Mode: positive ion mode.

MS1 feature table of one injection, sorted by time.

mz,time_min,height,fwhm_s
207.110,2.19,1.5e4,2
343.128,2.19,2.3e3,2
201.043,2.20,1.2e4,2
169.045,2.20,4.5e3,117
107.542,2.20,2.9e3,2
98.536,2.20,5.2e3,2
297.168,2.22,8.6e3,1
173.081,2.22,8.1e3,2
254.135,2.22,6.6e3,2
591.308,2.22,3.1e3,2
334.161,2.22,3.0e3,2
195.064,2.22,3.9e3,3
275.107,2.22,2.8e3,2
220.026,2.22,2.6e3,1
216.083,2.22,2.3e3,2
472.757,2.23,8.2e3,2
365.209,2.23,4.8e3,3
218.974,2.23,4.6e3,8
236.999,2.23,4.3e3,16
195.961,2.23,2.8e3,9
485.359,2.24,3.4e3,2
145.003,2.24,2.6e3,4
236.073,2.24,6.5e3,5
220.023,2.24,3.0e3,5
231.907,2.25,4.9e3,12
420.257,2.25,2.4e3,2
128.019,2.26,1.3e4,107
586.337,2.26,3.2e3,2
270.191,2.27,5.3e3,2
302.926,2.27,2.8e3,147
185.022,2.27,8.2e3,63
218.151,2.27,8.2e3,83
118.122,2.27,6.6e3,22
422.977,2.27,4.7e3,3
213.111,2.27,2.3e3,3
422.730,2.28,5.8e3,2
422.982,2.28,4.6e3,2
218.977,2.28,4.5e3,2
563.296,2.28,2.5e3,2
236.070,2.28,6.0e3,8
181.070,2.28,2.3e3,2
529.290,2.29,4.8e3,2
500.923,2.29,3.3e3,3
340.685,2.29,2.6e3,3
257.975,2.29,5.9e3,6
462.266,2.29,4.3e3,2
101.949,2.29,3.3e3,25
262.133,2.30,1.6e4,2
239.149,2.30,1.5e4,3
320.077,2.30,1.1e4,3
201.109,2.30,3.3e3,2
129.979,2.30,4.0e3,31
353.218,2.30,3.4e3,4
278.027,2.30,2.8e3,23
145.006,2.30,2.4e3,2
330.199,2.30,2.3e3,3
230.141,2.31,4.9e3,6
588.820,2.31,3.0e3,3
271.916,2.31,2.8e3,17
571.061,2.31,2.3e3,2
230.138,2.31,4.9e3,2
282.907,2.31,2.8e3,2
256.954,2.31,2.8e3,15
147.035,2.32,3.1e3,7
569.321,2.32,2.4e3,2
569.068,2.32,2.3e3,2
334.137,2.32,2.4e3,2
346.222,2.33,1.2e4,2
160.073,2.33,3.8e3,2
302.193,2.33,3.0e3,4
159.092,2.34,1.7e4,2
117.057,2.34,1.4e4,2
132.081,2.34,1.4e4,2
289.049,2.34,1.3e4,2
178.134,2.34,1.2e4,2
115.054,2.34,1.2e4,2
188.318,2.34,9.7e3,1
130.065,2.34,8.8e3,2
227.078,2.34,8.2e3,1
142.065,2.34,8.0e3,2
229.152,2.34,6.2e3,6
306.039,2.34,6.2e3,2
145.083,2.34,5.5e3,1
243.044,2.34,4.8e3,2
373.004,2.34,4.4e3,2
586.290,2.34,3.5e3,2
302.079,2.34,3.3e3,2
586.546,2.34,2.8e3,2
622.075,2.34,2.8e3,2
341.012,2.34,2.7e3,2
91.054,2.34,2.3e3,2
391.012,2.34,2.3e3,2
261.140,2.34,6.4e3,2
438.587,2.34,4.9e3,2
372.999,2.34,3.7e3,3
498.066,2.34,2.3e3,3
621.853,2.35,3.2e3,2
414.907,2.35,1.4e4,2
258.182,2.35,5.7e3,2
416.285,2.35,2.7e3,2
708.360,2.36,5.2e3,2
567.090,2.36,4.7e3,2
566.691,2.36,3.4e3,2
422.149,2.36,3.0e3,2
567.293,2.36,2.9e3,2
574.481,2.36,2.4e3,2
566.893,2.37,4.9e3,3
708.111,2.37,4.0e3,2
386.627,2.37,9.0e3,2
734.299,2.37,7.0e3,2
486.668,2.37,3.6e3,2
220.023,2.37,2.6e3,10
577.262,2.38,9.6e3,2
441.331,2.38,7.6e3,2
187.055,2.38,2.5e3,49
221.169,2.38,7.2e3,2
114.091,2.38,6.9e3,2
272.933,2.39,8.4e3,11
274.965,2.39,2.9e3,6
282.903,2.39,2.8e3,4
241.976,2.39,2.6e3,4
301.075,2.40,2.5e3,19
236.073,2.40,5.1e3,4
126.989,2.40,4.9e3,15
692.041,2.40,2.9e3,2
239.966,2.41,6.9e3,31
89.507,2.41,3.4e3,101
590.306,2.41,3.0e3,3
279.092,2.41,6.6e3,28
218.974,2.41,4.6e3,6
346.221,2.41,2.6e3,2
590.052,2.41,2.4e3,2
261.143,2.42,1.3e4,2
390.186,2.42,2.7e3,3
145.001,2.42,2.7e3,7
139.987,2.42,4.9e3,6
220.026,2.42,2.4e3,3
293.700,2.43,5.7e3,2
378.630,2.43,4.2e3,2
676.335,2.43,4.2e3,2
718.310,2.43,3.2e3,2
676.084,2.43,3.0e3,2
676.580,2.43,2.6e3,3
207.148,2.43,2.6e3,2
229.139,2.43,2.6e3,18
416.288,2.43,3.4e3,2
321.129,2.44,4.3e3,2
300.201,2.44,3.8e3,3
272.936,2.44,8.0e3,2
257.975,2.44,6.4e3,6
236.999,2.44,4.2e3,3
529.793,2.44,4.1e3,2
155.155,2.45,1.7e4,2
316.210,2.45,3.3e3,2
282.903,2.45,2.9e3,3
124.041,2.45,2.4e3,37
216.086,2.45,2.3e3,12
547.950,2.47,3.7e3,2
126.994,2.48,5.2e3,3
241.976,2.48,3.0e3,3
271.916,2.48,2.5e3,3
333.882,2.48,2.5e3,2
112.978,2.49,1.4e4,124
301.119,2.49,7.1e3,3
236.070,2.49,4.8e3,4
168.024,2.49,4.0e3,53
145.007,2.49,2.6e3,6
186.036,2.49,2.5e3,78
384.771,2.49,1.0e4,2
213.983,2.49,2.5e3,2
174.021,2.50,9.7e3,2
522.292,2.50,4.7e3,2
177.137,2.50,2.7e3,2
268.660,2.50,7.1e3,2
255.010,2.50,3.1e3,45
438.914,2.51,9.1e3,2
222.150,2.51,4.1e3,2
344.180,2.51,3.3e3,2
274.965,2.51,3.0e3,3
272.933,2.51,8.3e3,17
269.126,2.51,8.3e3,2
198.940,2.52,1.8e4,1
188.919,2.52,1.3e4,1
280.097,2.52,1.0e4,1
231.908,2.52,9.1e3,25
100.113,2.52,8.8e3,1
88.021,2.52,8.6e3,2
120.081,2.52,7.8e3,1
259.989,2.52,7.2e3,2
77.038,2.52,5.3e3,1
216.951,2.52,4.7e3,1
317.054,2.52,2.6e3,2
585.373,2.52,9.2e3,2
293.191,2.52,3.1e3,2
169.977,2.52,2.7e3,91
301.077,2.52,2.6e3,2
257.979,2.53,6.2e3,19
295.127,2.53,4.6e3,2
659.670,2.53,4.3e3,2
659.511,2.53,2.5e3,3
